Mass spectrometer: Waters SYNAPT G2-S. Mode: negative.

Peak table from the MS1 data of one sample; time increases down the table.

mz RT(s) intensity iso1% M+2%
339.152 127 1.2e3 - -
317.085 127 1.1e3 - -
631.172 127 1.1e3 - -
272.988 127 7.8e2 - -
289.164 127 6.9e2 - -
358.159 127 6.4e2 - -
300.070 127 5.4e2 - -
637.081 128 3.4e3 - -
214.108 128 2.7e3 - -
189.112 128 2.3e3 - -
200.092 128 1.8e3 - -
364.013 128 1.6e3 - -
821.282 128 1.5e3 - -
413.141 128 1.5e3 - -
244.027 128 1.3e3 - -
561.158 128 1.3e3 - -
291.051 128 5.1e2 - -
167.034 129 4.3e3 10 -
176.001 129 3.7e3 - -
447.089 129 2.9e3 - -
317.031 129 2.1e3 - -
259.117 129 1.8e3 - -
369.079 129 1.7e3 - -
299.021 129 1.3e3 - -
152.011 129 1.1e3 - -
334.093 129 9.5e2 - -
243.122 129 9.3e2 - -
211.026 129 7.9e2 - -
335.114 129 7.7e2 - -
645.149 129 3.4e2 - -
457.177 130 4.4e3 - -
274.985 130 2.3e3 - -
661.170 130 2.3e3 - -
291.105 130 2.2e3 - -
405.209 130 2.1e3 - -
123.045 130 1.6e3 - -
377.142 130 1.2e3 - -
493.093 130 9.8e2 - -
139.039 130 7.3e2 - -
266.993 131 4.4e3 - -
491.026 131 3.8e3 - -
528.981 131 3.4e3 - -
324.967 131 3.1e3 - -
178.087 131 3.0e3 - -
356.097 131 1.8e3 - -
327.070 131 1.6e3 - -
282.967 131 1.2e3 - -
379.158 131 5.9e2 - -
116.035 132 3.2e3 - -
385.110 132 3.1e3 - -
129.055 132 2.8e3 - -
320.114 132 2.5e3 - -
181.050 132 2.5e3 - -
317.121 132 2.0e3 - -
590.158 132 1.9e3 - -
123.008 132 1.6e3 - -
137.060 132 1.3e3 - -
371.095 132 1.1e3 - -
287.148 132 1.0e3 - -
399.091 132 5.9e2 - -
304.084 132 5.3e2 - -
157.014 132 4.5e2 - -
647.170 134 2.9e3 - -
387.126 134 2.5e3 - -
563.133 134 1.8e3 - -
403.157 134 1.8e3 - -
307.084 134 1.8e3 - -
152.043 134 8.6e2 - -
593.143 134 7.5e2 - -
695.122 134 5.4e2 - -
304.048 134 5.3e2 - -
327.105 135 3.3e3 15 -
677.173 135 2.9e3 - -
257.047 135 1.7e3 - -
458.017 135 1.5e3 - -
340.091 135 1.1e3 - -
423.975 135 9.3e2 - -
465.983 135 9.1e2 - -
573.069 135 8.4e2 - -
425.007 136 4.2e3 - -
612.168 136 3.8e3 36 -
462.962 136 2.7e3 - -
291.957 136 1.6e3 - -
124.040 136 1.2e3 - -
212.415 136 7.0e2 - -
120.044 136 6.8e2 - -
286.000 137 4.3e3 13 -
236.056 137 3.0e3 - -
529.058 137 2.6e3 - -
343.099 137 1.5e3 - -
187.006 137 1.3e3 - -
348.106 137 1.2e3 - -
469.076 137 1.0e3 - -
239.056 137 1.0e3 - -
212.459 137 6.3e2 - -
212.317 137 3.7e2 - -
305.068 138 4.6e3 - -
162.055 138 4.6e3 11 -
254.102 138 3.8e3 - -
231.991 138 3.6e3 - -
294.099 138 2.7e3 - -
167.034 138 2.7e3 - -
378.155 138 1.7e3 - -
639.218 138 1.2e3 - -
628.163 138 1.1e3 - -
383.040 138 7.2e2 - -
271.059 138 6.3e2 - -
256.974 138 5.1e2 - -
177.019 138 4.9e2 - -
212.471 138 4.7e2 - -
248.095 139 2.0e3 - -
594.155 139 1.9e3 49 -
207.065 139 1.8e3 - -
831.258 139 1.8e3 - -
318.099 139 1.5e3 - -
355.136 139 1.4e3 - -
197.045 139 1.3e3 - -
344.180 139 1.0e3 - -
152.035 139 5.9e2 - -
638.151 139 4.4e2 - -
273.089 140 3.9e3 - -
549.249 140 1.9e3 - -
263.022 140 1.6e3 - -
614.183 140 1.5e3 - -
847.254 140 1.5e3 - -
211.060 140 1.2e3 - -
260.112 140 6.4e2 - -
304.120 140 5.9e2 - -
660.096 140 5.9e2 - -
494.168 140 4.8e2 - -
220.061 140 4.2e2 - -
507.146 140 3.4e2 - -
449.104 141 3.2e3 22 -
153.019 141 2.4e3 - -
290.104 141 2.1e3 - -
337.148 141 2.1e3 - -
330.062 141 2.0e3 - -
376.141 141 1.3e3 - -
297.059 141 1.2e3 - -
662.109 141 1.2e3 - -
369.114 141 1.0e3 - -
375.163 141 9.9e2 - -
581.144 141 7.0e2 - -
382.109 141 5.2e2 - -
352.140 142 1.7e3 - -
285.038 142 1.5e3 - -
281.099 142 1.5e3 - -
351.125 142 9.0e2 - -
300.133 142 8.2e2 - -
329.121 142 7.8e2 - -
622.100 142 4.0e2 - -
261.042 143 2.5e3 - -
523.175 143 2.4e3 - -
609.137 143 2.0e3 - -
419.188 143 1.8e3 - -
331.136 143 1.4e3 - -
365.178 143 1.2e3 - -
181.013 143 1.2e3 - -
261.132 143 7.0e2 - -
274.073 143 6.5e2 - -
307.082 143 6.2e2 - -
229.015 143 5.0e2 - -
161.023 143 3.8e2 - -
333.116 143 3.8e2 - -
399.122 143 3.7e2 - -
353.030 145 4.2e3 24 -
483.090 145 4.0e3 19 -
595.122 145 2.2e3 38 -
157.049 145 2.0e3 - -
162.022 145 1.9e3 - -
270.989 145 1.8e3 - -
113.060 145 1.6e3 - -
169.086 145 1.5e3 - -
285.131 145 1.3e3 - -
228.086 145 1.2e3 - -
137.023 145 1.2e3 - -
640.179 145 8.5e2 - -
425.160 145 6.0e2 - -
209.081 145 5.3e2 - -
336.107 145 5.1e2 - -
291.015 145 3.7e2 - -
259.026 146 4.0e3 - -
565.110 146 3.2e3 - -
289.036 146 2.7e3 17 -
203.127 146 2.6e3 - -
413.150 146 2.0e3 - -
258.132 146 2.0e3 - -
625.131 146 2.0e3 32 -
361.109 146 1.5e3 - -
359.131 146 1.2e3 - -
199.096 146 1.0e3 - -
180.065 146 9.3e2 - -
369.078 146 7.0e2 - -
195.065 146 4.9e2 - -
230.011 146 4.6e2 - -
329.158 146 4.3e2 - -
212.091 147 4.6e3 - -
171.101 147 2.9e3 - -
135.044 147 1.9e3 - -
321.152 147 1.8e3 - -
177.054 147 1.5e3 - -
206.081 147 1.4e3 - -
621.101 147 1.1e3 - -
223.059 147 9.9e2 - -
511.047 147 9.8e2 - -
499.084 147 4.2e2 - -
527.042 147 3.5e2 - -
279.015 148 3.0e3 - -
431.187 148 2.1e3 - -
345.151 148 1.4e3 - -
276.088 148 1.3e3 - -
389.140 148 1.3e3 - -
401.142 148 1.1e3 - -
403.118 148 9.1e2 - -
286.127 148 7.3e2 - -
391.156 148 5.6e2 - -
167.070 148 5.4e2 - -
377.141 148 4.6e2 - -
247.025 148 4.4e2 - -
345.116 148 4.3e2 - -
288.054 148 4.0e2 - -
330.097 148 4.0e2 - -
243.122 149 4.8e3 - -
170.081 149 3.6e3 - -
160.039 149 3.5e3 14 -
537.189 149 2.5e3 - -
457.176 149 1.8e3 - -
228.122 149 1.7e3 - -
157.086 149 1.4e3 - -
263.111 149 1.3e3 - -
429.208 149 1.2e3 - -
235.117 149 1.2e3 - -
651.108 149 9.7e2 30 -
302.032 149 7.4e2 - -
239.069 149 5.0e2 - -
301.054 149 4.6e2 - -
207.064 149 4.4e2 - -
242.138 149 3.8e2 - -
262.006 149 3.6e2 - -
405.207 150 4.0e3 - -
217.106 150 3.9e3 - -
456.151 150 3.4e3 - -
240.122 150 2.9e3 - -
290.104 150 2.3e3 - -
308.114 150 1.9e3 - -
453.073 150 1.1e3 - -
427.064 150 8.3e2 - -
373.145 150 8.3e2 - -
345.036 150 7.3e2 - -
513.100 150 6.9e2 - -
243.031 150 6.6e2 - -
357.151 150 4.4e2 - -
237.076 150 3.7e2 - -
131.070 151 4.9e3 - -
885.171 151 4.5e3 - -
229.142 151 2.8e3 - -
195.101 151 2.5e3 - -
158.081 151 2.4e3 - -
677.109 151 1.9e3 - -
371.094 151 1.8e3 - -
666.078 151 1.3e3 - -
149.023 151 1.3e3 - -
833.270 151 1.2e3 - -
318.098 151 1.2e3 - -
437.140 151 1.2e3 - -
260.057 151 1.1e3 - -
144.044 151 1.0e3 - -
131.035 151 8.7e2 - -
399.035 151 8.4e2 - -
537.152 151 7.7e2 - -
194.052 151 7.1e2 - -
609.138 151 7.0e2 - -
111.008 151 5.9e2 - -
405.134 151 5.3e2 - -
147.044 151 5.2e2 - -
445.202 151 5.1e2 - -
337.035 152 4.8e3 20 8
404.189 152 4.4e3 - -
371.130 152 2.4e3 - -
535.101 152 1.5e3 - -
127.075 152 1.4e3 - -
707.113 152 1.1e3 - -
351.066 152 9.7e2 - -
624.162 152 7.2e2 - -
331.098 152 5.0e2 - -
769.134 152 4.8e2 - -
331.173 152 4.3e2 - -
408.085 152 4.2e2 - -
155.107 152 3.8e2 - -
391.152 152 3.6e2 - -
415.192 152 2.8e2 - -
201.112 153 4.3e3 - -
417.190 153 2.0e3 - -
208.059 153 1.6e3 - -
595.122 153 1.5e3 20 -
334.129 153 1.5e3 - -
413.140 153 1.2e3 - -
164.071 153 1.1e3 - -
178.026 153 7.7e2 - -
377.193 153 7.7e2 - -
270.006 153 6.0e2 - -
289.163 153 5.6e2 - -
149.059 153 5.2e2 - -
417.135 154 3.2e3 - -
243.998 154 9.4e2 - -
355.135 154 5.3e2 - -
254.011 154 5.0e2 - -
459.182 154 3.5e2 - -
332.113 156 2.8e3 24 -
294.095 156 2.8e3 - -
669.191 156 1.8e3 - -
292.120 156 1.6e3 - -
419.187 156 1.3e3 - -
202.107 156 9.8e2 - -
134.036 156 8.2e2 - -
433.201 156 6.9e2 - -
681.121 156 5.5e2 - -
283.115 156 4.4e2 - -
177.055 156 4.2e2 - -
263.019 156 3.6e2 - -
593.143 156 3.3e2 - -
349.146 157 2.7e3 - -
590.273 157 2.5e3 - -
337.146 157 2.0e3 - -
317.120 157 1.7e3 20 -
263.110 157 1.6e3 - -
139.039 157 1.5e3 - -
343.135 157 1.3e3 - -
178.050 157 1.1e3 - -
387.124 157 1.0e3 - -
253.106 157 7.9e2 - -
289.199 157 6.9e2 - -
681.113 157 6.2e2 - -
204.029 157 6.1e2 - -
373.108 157 6.1e2 - -
461.102 158 4.1e3 30 -
253.049 158 3.5e3 - -
201.112 158 3.0e3 - -
498.194 158 2.3e3 - -
151.039 158 2.1e3 - -
367.008 158 1.3e3 24 -
183.101 158 9.9e2 - -
369.115 158 7.6e2 - -
331.136 158 7.4e2 - -
395.090 158 6.8e2 - -
198.040 158 5.6e2 - -
269.137 158 4.1e2 - -
259.059 158 4.1e2 - -
301.083 158 4.0e2 - -
387.161 158 2.7e2 - -
107.049 159 3.1e3 - -
179.033 159 2.7e3 - -
309.098 159 1.8e3 - -
264.086 159 1.7e3 - -
431.186 159 1.5e3 - -
225.075 159 1.3e3 - -
477.096 159 1.2e3 - -
377.177 159 1.2e3 - -
216.979 159 1.2e3 - -
136.039 159 9.6e2 - -
116.050 159 6.6e2 - -
262.985 159 5.0e2 - -
447.085 159 4.9e2 - -
445.072 159 4.6e2 - -
299.146 159 4.3e2 - -
153.091 159 3.9e2 - -
457.166 159 3.7e2 - -
378.154 160 1.6e3 - -
419.129 160 1.6e3 - -
141.055 160 1.5e3 - -
525.154 160 1.4e3 - -
309.141 160 1.4e3 - -
565.112 160 1.1e3 - -
287.053 160 8.9e2 - -
461.234 160 6.8e2 - -
358.191 160 5.7e2 - -
260.985 160 5.3e2 - -
269.044 160 4.6e2 - -
695.167 160 4.1e2 - -
277.000 160 3.4e2 - -
257.046 160 3.1e2 - -
221.000 160 2.7e2 - -
325.089 161 3.6e3 - -
241.106 161 3.4e3 - -
215.091 161 3.3e3 - -
228.122 161 1.9e3 - -
187.096 161 1.4e3 - -
171.101 161 1.2e3 - -
245.137 161 1.2e3 - -
509.032 161 1.2e3 - -
358.122 161 9.3e2 - -
197.080 161 7.4e2 - -
435.122 161 5.4e2 - -
273.168 161 4.4e2 - -
352.139 161 4.3e2 - -
512.049 161 3.0e2 - -
355.028 161 3.0e2 - -
350.151 161 2.9e2 - -
351.152 161 2.7e2 - -
665.161 162 3.4e3 45 -
